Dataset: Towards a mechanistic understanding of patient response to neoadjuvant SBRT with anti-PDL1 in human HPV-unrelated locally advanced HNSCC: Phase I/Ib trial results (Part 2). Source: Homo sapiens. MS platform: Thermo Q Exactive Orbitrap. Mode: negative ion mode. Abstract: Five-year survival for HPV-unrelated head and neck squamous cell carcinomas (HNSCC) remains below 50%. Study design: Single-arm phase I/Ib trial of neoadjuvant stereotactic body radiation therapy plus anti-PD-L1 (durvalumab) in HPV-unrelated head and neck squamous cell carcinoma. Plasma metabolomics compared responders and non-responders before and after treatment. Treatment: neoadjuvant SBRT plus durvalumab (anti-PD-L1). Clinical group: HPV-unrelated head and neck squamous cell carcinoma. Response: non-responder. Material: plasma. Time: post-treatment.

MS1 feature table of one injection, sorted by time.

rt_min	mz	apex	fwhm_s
1.47	118.028	4.5e3	9
1.47	255.087	7.7e3	2
1.47	148.014	3.8e3	3
1.48	100.015	4.2e3	5
1.48	106.003	4.1e3	3
1.49	344.999	7.4e3	15
1.50	167.070	4.7e3	4
1.51	121.064	9.6e3	4
1.51	147.019	4.3e3	4
1.52	165.055	9.8e4	4
1.52	195.065	1.6e4	4
1.53	199.097	6.2e3	10
1.53	203.092	6.0e3	14
1.53	146.996	5.2e3	9
1.53	102.932	5.0e3	6
1.53	197.903	4.8e3	8
1.53	172.105	4.4e3	4
1.53	150.055	3.6e3	4
1.54	115.001	6.7e3	11
1.54	123.008	5.6e3	13
1.54	134.024	4.8e3	4
1.54	343.026	1.7e5	5
1.54	243.909	1.2e4	38
1.54	163.839	1.2e4	23
1.54	90.970	8.8e3	26
1.54	150.001	6.8e3	4
1.54	154.086	6.3e3	9
1.54	142.040	4.9e3	9
1.54	147.055	3.9e3	3
1.54	151.014	3.9e3	3
1.56	131.035	1.3e4	12
1.58	174.889	2.8e4	42
1.58	172.957	2.2e4	44
1.58	288.778	1.2e4	19
1.58	93.027	1.1e4	13
1.58	107.925	7.5e3	21
1.58	140.001	6.2e3	21
1.58	192.964	5.5e3	15
1.59	270.812	2.6e4	55
1.59	165.836	1.1e4	18
1.59	210.900	7.5e3	39
1.59	199.804	6.9e3	11
1.59	146.937	6.5e3	11
1.59	183.066	5.4e3	4
1.59	153.018	5.0e3	6
1.59	377.005	4.8e3	9
1.59	275.930	4.5e3	5
1.59	219.175	4.1e3	8
1.59	188.985	8.6e4	6
1.59	309.823	1.6e4	43
1.59	119.946	9.8e3	12
1.59	114.029	9.0e3	50
1.59	118.931	8.8e3	30
1.59	218.959	5.8e3	30
1.60	196.842	1.1e5	49
1.60	198.839	6.6e4	49
1.60	116.034	5.3e4	48
1.60	103.002	4.3e4	21
1.60	206.861	4.3e4	42
1.60	140.985	3.7e4	47
1.60	299.802	2.1e4	52
1.60	197.807	1.7e4	4
1.60	117.029	1.6e4	47
1.60	136.931	1.4e4	16
1.60	150.888	1.4e4	25
1.60	195.810	1.0e4	13
1.60	148.918	9.7e3	40
1.60	87.027	9.6e3	13
1.60	210.925	7.7e3	40
1.60	154.050	7.6e3	26
1.60	192.077	6.7e3	13
1.60	153.867	6.5e3	5
1.60	216.033	6.4e3	5
1.60	121.941	6.0e3	17
1.60	168.077	5.6e3	20
1.60	83.049	5.3e3	21
1.60	167.056	4.9e3	6
1.60	146.071	4.7e3	7
1.60	131.000	4.7e3	8
1.60	154.927	4.6e3	4
1.61	146.960	1.0e5	23
1.61	142.899	6.5e4	47
1.61	100.003	6.2e4	57
1.61	76.986	4.7e4	41
1.61	102.018	4.6e4	50
1.61	73.039	3.9e4	41
1.61	141.029	2.8e4	50
1.61	118.965	2.3e4	29
1.61	91.930	1.3e4	37
1.61	166.899	9.8e3	46
1.61	118.013	9.0e3	42
1.61	96.027	6.1e3	45
1.61	96.976	5.6e3	17
1.61	118.927	5.1e3	5
1.62	90.018	3.7e4	45
1.62	117.018	2.7e4	51
1.62	208.939	9.6e3	43
1.62	106.013	8.0e3	43
1.62	241.217	7.9e3	52
1.62	266.834	6.7e3	43
1.62	111.044	6.5e3	42
1.62	112.026	5.1e3	6
1.62	149.054	4.6e3	7
1.63	73.015	2.3e4	43
1.64	76.011	4.9e3	5
1.65	83.012	5.3e3	10
1.65	150.946	5.1e3	5
1.65	109.998	4.5e3	5
1.65	171.040	5.8e3	14
1.65	166.993	5.7e3	6
1.65	234.923	4.5e3	4
1.66	128.958	6.6e4	11
1.66	160.976	4.7e4	34
1.66	142.974	2.3e4	12
1.66	192.927	1.6e4	21
1.66	128.045	1.1e4	46
1.66	218.949	1.0e4	7
1.66	214.948	8.3e3	14
1.66	194.923	8.1e3	39
1.66	171.001	7.5e3	8
1.66	226.965	6.9e3	8
1.66	211.882	6.0e3	4
1.66	102.063	5.8e3	13
1.66	204.943	5.8e3	36
1.66	232.975	5.7e3	4
1.66	391.021	5.5e3	6
1.66	118.028	5.1e3	5
1.66	165.931	4.6e3	11
1.67	88.003	4.9e4	50
1.67	129.029	4.1e4	50
1.67	227.916	1.7e4	42
1.67	100.963	1.1e4	6
1.67	256.959	1.1e4	10
1.67	104.010	8.2e3	19
1.67	108.027	7.5e3	22
1.67	101.974	7.2e3	8
1.67	144.029	7.0e3	47
1.67	240.981	6.8e3	6
1.67	86.006	6.7e3	5
1.67	109.014	6.4e3	15
1.67	151.014	5.6e3	6
1.67	105.959	5.5e3	4
1.67	203.022	5.5e3	4
1.67	218.982	5.2e3	4
1.67	173.056	4.5e3	3
1.67	110.071	4.1e3	3
1.68	146.964	1.0e4	12
1.68	142.995	7.3e3	13
1.68	105.029	5.3e3	25
1.68	162.019	5.2e3	5
1.68	127.995	4.7e3	5
1.68	213.149	4.5e3	2
1.69	248.960	7.6e3	5
1.69	118.931	5.8e3	3
1.69	184.915	5.0e3	3
1.69	126.934	4.7e3	8
1.71	215.009	2.4e4	19
1.71	130.086	2.5e4	3
1.72	131.070	5.8e4	2
1.72	134.046	4.0e4	2
1.73	116.049	1.5e5	1
1.73	173.990	1.2e5	2
1.73	204.080	8.1e4	2
1.73	140.045	6.1e4	15
1.73	219.077	6.0e4	2
1.73	101.034	5.1e4	51
1.73	164.071	5.0e4	2
1.73	98.035	4.8e4	15
1.73	165.055	3.5e4	6
1.73	110.023	3.4e4	12
1.73	119.024	2.9e4	56
1.73	215.092	2.8e4	3
1.73	183.066	2.4e4	5
1.73	167.034	2.3e4	2
1.73	84.020	1.8e4	18
1.73	193.072	1.6e4	2
1.73	110.035	1.8e5	15
1.73	130.065	1.5e5	2
1.73	136.050	1.4e5	18
1.73	93.033	1.4e5	2
1.73	213.113	1.2e5	2
1.73	82.040	1.1e5	19
1.73	148.050	1.0e5	6
1.73	100.039	7.5e4	18
1.73	287.044	7.0e4	2
1.73	186.113	6.7e4	2
1.73	79.955	6.5e4	3
1.73	165.018	5.8e4	2
1.73	184.097	4.3e4	2
1.73	139.050	3.7e4	14
1.73	94.028	3.1e4	14
1.73	112.039	2.8e4	18
1.73	111.055	2.6e4	5
1.73	217.107	2.2e4	2
1.73	163.039	2.2e4	2
1.73	79.029	2.0e4	17
1.73	160.039	1.7e4	2
1.74	541.266	1.7e5	1
1.74	539.250	1.7e5	1
1.74	262.620	1.2e5	2
1.74	385.150	1.2e5	2
1.74	298.807	9.5e4	54
1.74	171.138	8.9e4	20
1.74	105.044	8.2e4	5
1.74	163.061	8.1e4	5
1.74	243.123	6.7e4	4
1.74	232.059	6.6e4	2
1.74	185.081	6.5e4	5
1.74	189.112	6.4e4	4
1.74	218.996	5.9e4	2
1.74	100.932	5.6e4	2
1.74	160.934	5.0e4	3
1.74	242.139	3.9e4	2
1.74	160.050	3.2e4	4
1.74	244.931	3.0e4	36
1.74	229.108	3.0e4	6
1.74	156.066	2.9e4	5
1.74	99.007	2.8e4	15
1.74	96.044	2.1e4	4
1.74	201.077	2.1e4	4
1.74	112.014	1.8e4	17
1.74	167.070	1.8e4	7
1.74	158.955	1.7e4	11
1.74	257.103	1.6e4	2
1.74	170.081	1.6e4	3
1.74	100.022	1.5e4	49
1.74	244.155	1.5e4	2
1.74	125.060	1.5e4	2
1.74	138.018	1.5e4	3
1.74	88.011	1.4e4	14
1.75	279.614	1.2e5	2
1.75	146.960	1.1e5	4
1.75	155.070	1.0e5	2
1.75	258.171	6.6e4	2
1.75	151.050	5.8e4	2
1.75	241.108	4.6e4	3
1.75	509.239	3.4e4	3
1.75	294.812	2.8e4	52
1.75	242.943	2.6e4	8
1.75	125.096	2.3e4	3
1.75	207.926	1.7e4	25
1.75	89.013	1.5e4	3
1.75	164.926	6.8e4	5
1.75	197.081	5.1e4	4
1.75	279.989	3.7e4	2
1.75	166.923	2.0e4	5
1.76	221.094	1.7e5	2
1.76	200.129	1.2e5	2
1.76	192.082	1.2e5	2
1.76	415.197	9.1e4	2
1.76	261.134	4.7e4	3
1.76	90.932	2.5e4	3
1.77	289.075	1.8e5	2
1.77	257.139	1.7e5	4
1.77	234.975	1.3e5	3
1.77	215.001	1.1e5	1
1.77	242.997	1.1e5	2
1.77	235.973	1.0e5	4
1.77	271.155	8.3e4	4
1.77	177.967	8.3e4	4
1.77	148.039	6.9e4	2
1.77	145.086	6.5e4	5
1.77	280.993	5.4e4	2
1.77	227.092	5.3e4	4
1.77	283.119	4.0e4	3
1.77	331.177	3.8e4	2
1.77	163.951	3.7e4	15
1.77	180.989	3.1e4	1
1.77	155.107	2.8e4	4
1.77	107.037	1.8e4	4
1.77	141.054	1.8e4	17
1.77	123.044	1.8e4	4
1.77	218.959	1.8e4	3
1.77	148.949	1.8e4	3
1.77	311.150	1.6e4	3
1.77	281.139	1.6e4	2
1.77	117.045	1.3e4	6
1.77	217.017	8.0e4	2
1.77	511.291	5.9e4	1
1.77	221.958	5.6e4	4
1.77	160.938	5.4e4	4
1.77	236.971	4.6e4	3
1.77	179.107	3.6e4	3
1.77	241.057	3.5e4	2
1.77	231.160	3.5e4	3
1.77	122.023	2.7e4	6
1.77	99.044	2.7e4	10
1.77	139.075	2.6e4	5
1.77	284.186	2.5e4	1
1.77	301.166	2.4e4	4
1.77	108.044	1.8e4	5
1.77	141.066	1.7e4	8
1.77	156.056	1.5e4	3
1.78	243.033	1.4e5	1
1.78	369.174	1.3e5	2
1.78	207.066	7.6e4	2
1.78	68.992	7.4e4	1
1.78	149.936	5.6e4	4
1.78	192.928	3.9e4	3
1.78	131.070	2.8e4	5
1.78	162.933	2.3e4	5
1.78	160.953	2.2e4	9
1.78	147.920	2.1e4	3
1.78	229.017	2.1e4	2
1.78	164.082	1.8e4	5
1.78	119.034	1.8e4	1
1.78	146.937	1.7e4	2
1.78	232.975	1.7e4	2
1.78	319.131	1.7e4	1
1.79	158.977	1.5e5	5
1.79	483.061	1.5e5	2
1.79	101.059	1.4e5	19
1.79	123.055	1.3e5	6
1.79	183.102	9.9e4	3
1.79	209.081	9.8e4	1
1.79	567.317	9.7e4	2
1.79	172.993	9.6e4	2
1.79	443.155	9.1e4	1
1.79	464.301	8.7e4	1
1.79	255.233	8.6e4	34
1.79	539.250	8.2e4	1
1.79	175.079	7.7e4	3
1.79	321.147	7.4e4	2
1.79	199.097	7.3e4	5
1.79	179.070	6.8e4	2
1.79	195.066	6.5e4	2
1.79	146.922	5.3e4	3
1.79	465.249	5.1e4	1
1.79	193.926	4.8e4	4
1.79	114.933	4.8e4	21
1.79	283.155	4.5e4	3
1.79	146.986	4.3e4	1
1.79	269.139	4.3e4	3
1.79	203.128	4.2e4	4
1.79	271.065	4.2e4	3
1.79	627.375	4.2e4	2
1.79	155.001	4.1e4	5
1.79	207.942	4.1e4	4
1.79	93.000	3.9e4	3
1.79	213.024	3.7e4	3
1.79	151.075	3.7e4	2
1.79	127.111	3.4e4	2
1.79	118.926	3.2e4	16
1.79	127.039	3.1e4	5
1.79	341.002	3.0e4	4
1.79	104.952	2.7e4	7
1.79	181.086	2.7e4	5
1.79	237.076	2.6e4	5
1.79	113.988	2.5e4	13
1.79	276.057	2.4e4	4
1.79	158.126	2.4e4	6
1.79	148.918	2.2e4	3
1.79	208.939	2.2e4	3
1.79	227.201	2.2e4	5
1.79	113.059	2.0e4	9
1.79	92.032	2.0e4	6
1.79	180.972	2.0e4	1
1.79	315.181	1.9e4	5
1.79	136.039	1.8e4	9
1.79	221.067	1.6e5	5
1.79	345.050	1.3e5	4
1.79	117.927	1.1e5	37
1.79	485.058	1.0e5	1
1.79	352.086	9.1e4	1
1.79	300.044	8.7e4	4
1.79	141.091	8.5e4	2
1.79	363.060	8.0e4	3
1.79	180.102	7.6e4	1
1.79	267.073	6.4e4	5
1.79	301.041	6.0e4	4
1.79	201.025	5.7e4	5
1.79	377.022	5.6e4	4
1.79	359.066	5.1e4	9
1.79	342.000	4.5e4	3
1.79	92.973	3.7e4	10
1.79	227.040	3.5e4	4
1.79	174.121	3.5e4	2
1.79	307.053	3.3e4	2
1.79	142.050	3.2e4	15
1.79	193.086	3.0e4	2
1.79	297.065	2.8e4	7
1.79	76.968	2.4e4	4
1.79	313.165	2.3e4	4
1.79	604.362	2.2e4	8
1.79	92.926	2.1e4	7
1.79	194.924	2.0e4	3
1.79	152.967	2.0e4	5
1.79	342.998	2.0e4	3
1.79	377.076	1.9e4	2
1.79	281.088	1.8e4	4
1.79	169.122	1.7e4	5
1.80	485.040	5.2e4	2
1.80	471.242	2.4e4	2
1.80	346.993	2.2e4	27
1.80	196.842	1.9e4	8
1.80	279.048	1.4e4	3
1.80	205.086	1.1e5	2
1.80	225.113	7.9e4	3
1.81	397.205	1.2e5	2
1.81	343.140	9.4e4	2
